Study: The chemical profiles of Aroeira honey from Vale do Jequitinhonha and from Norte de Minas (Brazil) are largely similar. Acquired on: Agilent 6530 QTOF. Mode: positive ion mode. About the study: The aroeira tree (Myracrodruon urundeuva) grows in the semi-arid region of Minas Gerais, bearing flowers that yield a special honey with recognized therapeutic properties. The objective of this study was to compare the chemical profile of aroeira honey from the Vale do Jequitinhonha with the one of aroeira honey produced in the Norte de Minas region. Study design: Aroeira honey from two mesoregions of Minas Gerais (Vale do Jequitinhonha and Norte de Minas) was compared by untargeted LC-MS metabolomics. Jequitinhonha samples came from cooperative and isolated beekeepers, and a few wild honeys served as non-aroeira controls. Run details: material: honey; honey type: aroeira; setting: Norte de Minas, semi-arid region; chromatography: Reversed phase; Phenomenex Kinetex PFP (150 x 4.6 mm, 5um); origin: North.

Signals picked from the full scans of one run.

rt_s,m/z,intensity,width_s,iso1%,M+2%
70,255.835,1.4e3,3,-,-
71,203.053,3.9e3,54,-,-
71,165.902,2.1e3,4,-,-
71,252.828,1.8e3,4,-,-
71,195.914,1.3e3,6,-,-
71,201.887,1.1e3,2,-,-
71,273.185,1.4e3,5,-,-
71,414.269,1.4e3,8,-,-
72,279.160,2.5e3,10,23,-
72,149.060,2.0e3,5,-,-
72,232.135,1.5e3,3,-,-
73,127.039,2.7e3,25,-,-
73,250.087,1.6e3,5,-,-
73,331.320,1.3e3,15,35,-
74,392.288,1.5e3,62,-,-
75,111.044,1.7e3,24,-,-
75,127.073,1.2e3,18,-,-
76,110.071,1.9e3,13,-,-
76,419.316,1.9e3,44,44,-
76,166.959,1.5e3,4,-,-
76,241.945,1.4e3,6,-,-
76,167.034,2.1e3,57,-,-
76,115.039,1.3e3,8,-,-
77,118.915,2.4e3,9,-,-
78,250.086,1.8e3,11,-,-
78,109.029,4.6e3,13,-,-
80,244.942,1.8e3,22,-,-
83,104.009,1.6e3,12,-,-
83,142.908,1.2e3,5,-,-
84,122.096,3.2e3,4,-,-
84,109.943,2.5e3,3,-,-
84,273.186,1.4e3,6,-,-
84,371.316,1.4e3,22,-,-
84,125.928,1.2e3,5,-,-
84,109.101,1.5e3,6,-,-
84,107.070,1.3e3,9,-,-
84,113.061,1.1e3,20,-,-
85,179.070,1.6e3,23,-,-
85,141.002,1.1e3,13,-,-
86,121.029,3.3e3,13,-,-
86,161.060,2.6e3,61,20,-
87,924.015,1.2e3,17,-,-
87,297.241,1.2e3,6,-,-
87,110.976,1.2e3,11,-,-
88,241.944,1.9e3,25,-,-
89,232.134,2.0e3,27,-,-
90,105.032,1.3e3,2,-,-
91,391.285,4.9e3,54,-,-
93,170.995,1.3e3,4,-,-
93,152.058,1.1e3,4,-,-
96,142.906,1.1e3,19,-,-
101,129.055,1.2e3,16,-,-
102,109.945,1.3e3,4,-,-
105,138.964,3.1e3,52,-,-
105,241.947,1.7e3,6,-,-
107,105.033,1.7e3,2,-,-
107,109.942,1.7e3,4,-,-
107,125.928,1.2e3,4,-,-
108,122.097,1.9e3,5,-,-
108,381.145,3.0e3,54,-,-
109,111.044,1.6e3,14,-,-
110,105.034,1.3e3,12,-,-
110,141.001,1.1e3,17,-,-
111,152.982,1.1e3,8,-,-
112,122.053,1.2e3,16,-,-
113,232.133,2.2e3,23,-,-
113,149.058,1.5e3,4,-,-
113,110.975,1.2e3,6,-,-
114,118.919,4.0e3,50,-,-
115,140.957,2.2e3,20,-,-
116,240.943,2.5e3,20,-,-
116,118.086,2.4e3,54,-,-
117,122.096,3.1e3,3,-,-
117,109.945,1.8e3,4,-,-
117,273.186,1.5e3,15,-,-
117,125.928,1.2e3,6,-,-
120,137.964,1.2e3,21,-,-
121,371.317,1.3e3,34,-,-
121,152.980,1.7e3,3,-,-
122,297.240,1.4e3,11,-,-
122,315.159,1.3e3,10,-,-
122,121.029,3.2e3,10,-,-
122,301.194,1.2e3,4,-,-
123,302.145,3.9e3,15,-,-
123,279.159,2.2e3,12,-,-
123,122.054,1.1e3,10,-,-
124,121.954,1.3e3,5,-,-
124,101.978,5.3e3,5,-,-
124,104.941,1.7e3,7,-,-
124,203.932,1.4e3,3,-,-
124,347.132,1.4e3,4,-,-
124,141.003,1.1e3,12,-,-
125,100.955,2.4e3,8,-,-
125,116.995,2.0e3,4,-,-
125,329.172,1.2e3,23,-,-
125,317.021,1.1e3,3,-,-
125,198.940,5.4e3,3,13,-
125,138.971,5.0e3,2,-,-
125,143.055,4.5e3,3,-,-
125,214.916,3.1e3,4,-,-
125,234.934,2.7e3,4,-,-
125,110.960,2.4e3,3,-,-
125,174.966,2.1e3,4,-,-
125,129.004,2.0e3,3,-,-
125,128.025,1.7e3,4,-,-
125,154.968,1.7e3,3,-,-
125,139.974,1.5e3,2,-,-
125,156.962,1.5e3,4,-,-
125,132.903,1.3e3,4,-,-
125,214.962,1.3e3,2,-,-
125,441.296,1.2e3,6,40,-
125,162.906,1.2e3,4,-,-
125,164.902,1.2e3,3,-,-
125,239.016,1.2e3,6,-,-
125,205.929,1.2e3,4,-,-
125,103.945,1.1e3,5,-,-
125,118.992,1.1e3,4,-,-
125,167.896,1.1e3,4,-,-
126,146.960,3.3e3,5,-,-
126,393.298,2.5e3,8,-,-
126,181.903,2.3e3,3,-,-
126,204.885,2.2e3,4,-,-
126,143.970,1.9e3,6,-,-
126,113.966,1.8e3,6,-,-
126,180.900,1.7e3,3,-,-
126,179.903,1.7e3,4,-,-
126,213.963,1.6e3,4,-,-
126,155.019,1.6e3,6,-,-
126,166.897,1.4e3,4,-,-
126,231.036,1.3e3,4,-,-
126,145.015,1.2e3,5,-,-
126,166.959,3.5e3,7,-,-
126,161.981,2.6e3,6,-,-
126,172.873,2.4e3,4,-,-
126,168.894,1.6e3,4,-,-
127,192.936,1.4e3,5,-,-
127,141.959,1.2e3,11,-,-
128,138.965,3.1e3,3,-,-
128,140.956,2.4e3,6,-,-
128,152.982,1.1e3,5,-,-
129,113.964,2.0e3,5,-,-
129,104.009,1.6e3,8,-,-
130,116.931,1.5e3,6,-,-
130,149.062,1.4e3,4,-,-
130,152.980,1.4e3,4,-,-
130,141.959,1.3e3,5,-,-
131,118.087,2.7e3,5,-,-
131,381.144,2.3e3,6,32,-
131,419.314,1.3e3,9,-,-
131,241.947,1.3e3,6,-,-
131,109.944,1.2e3,5,-,-
132,203.052,2.1e3,5,-,-
132,241.944,1.9e3,28,-,-
132,127.039,1.6e3,6,-,-
132,110.071,1.5e3,7,-,-
132,110.974,1.3e3,6,-,-
133,130.008,1.3e3,4,-,-
134,409.273,2.8e3,6,31,-
134,565.348,1.6e3,5,-,-
134,264.844,4.3e3,3,-,-
134,266.842,2.3e3,2,-,-
135,212.851,3.8e3,3,-,-
135,280.819,3.2e3,3,-,-
135,124.923,3.1e3,3,-,-
135,336.844,3.1e3,3,-,-
135,282.816,2.7e3,2,-,-
135,431.242,1.7e3,6,-,-
135,369.278,1.1e3,5,-,-
135,326.815,1.4e3,3,-,-
136,317.115,5.4e3,6,-,-
136,116.891,1.4e3,4,-,-
136,430.244,3.9e3,6,-,-
136,457.273,2.1e3,6,-,-
136,518.137,1.9e3,5,-,-
137,126.056,2.2e3,3,-,-
137,348.126,3.8e3,3,-,-
137,202.070,2.3e3,5,-,-
137,642.232,1.4e3,7,-,-
137,426.091,1.3e3,3,-,-
137,438.054,1.2e3,3,-,-
137,356.088,1.2e3,3,-,-
138,106.066,3.4e3,8,-,-
138,270.098,2.7e3,4,-,-
138,204.087,1.9e3,5,-,-
138,330.127,1.2e3,4,-,-
138,279.160,1.2e3,5,-,-
138,228.086,1.1e3,3,-,-
138,456.171,1.1e3,5,-,-
138,238.119,5.4e3,5,15,-
138,542.148,2.6e3,4,21,-
138,349.160,2.4e3,4,-,-
138,156.075,1.8e3,3,-,-
138,158.082,1.5e3,5,-,-
139,224.113,4.7e3,4,-,-
139,526.173,2.5e3,4,-,-
139,128.951,2.5e3,7,-,-
139,256.130,2.1e3,4,-,-
139,138.964,2.0e3,7,-,-
139,384.149,1.4e3,4,-,-
139,106.972,1.1e3,5,-,-
